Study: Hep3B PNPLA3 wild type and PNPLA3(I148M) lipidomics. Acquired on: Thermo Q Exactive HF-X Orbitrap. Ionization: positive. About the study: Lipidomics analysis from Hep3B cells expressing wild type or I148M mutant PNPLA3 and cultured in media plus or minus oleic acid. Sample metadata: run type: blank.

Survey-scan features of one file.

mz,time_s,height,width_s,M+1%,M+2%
726.6116,658,8.5e4,7,-,-
221.1535,658,8.1e4,38,-,-
253.1796,658,7.8e4,18,-,-
311.2943,659,7.9e4,23,-,-
492.3645,660,1.3e5,19,-,-
371.3151,660,8.8e4,28,-,-
351.3292,660,8.0e4,20,-,-
413.3237,660,7.9e4,23,-,-
774.2530,660,7.7e4,7,-,-
272.1853,661,8.3e4,17,-,-
327.2892,661,8.1e4,25,-,-
229.1045,662,7.7e4,18,-,-
606.5667,663,1.6e5,26,50,-
351.0992,663,9.7e4,51,-,-
563.5335,664,9.3e4,31,-,-
330.3001,665,9.5e4,85,-,-
316.2480,665,7.9e4,12,-,-
727.6433,665,1.5e5,37,-,-
739.7030,665,9.9e4,19,-,-
265.2160,665,8.3e4,20,-,-
522.5071,666,1.2e5,32,-,-
697.6453,666,7.7e4,15,-,-
294.2425,669,8.8e4,40,-,-
214.3024,670,1.3e5,14,-,-
321.2403,670,1.1e5,28,-,-
701.5470,670,7.8e4,8,-,-
558.4220,671,8.0e4,32,-,-
225.1960,673,8.1e4,30,-,-
447.3441,673,8.0e4,22,-,-
344.3157,674,7.7e4,12,-,-
299.2579,675,1.0e5,65,-,-
463.3539,675,7.6e4,6,-,-
549.5351,677,1.0e5,77,-,-
293.2101,677,9.0e4,22,-,-
210.1123,677,8.8e4,14,-,-
372.3470,677,8.6e4,39,-,-
300.2530,677,8.2e4,22,-,-
227.1636,680,1.0e5,134,-,-
271.2265,680,8.9e4,8,-,-
377.3256,680,8.0e4,10,-,-
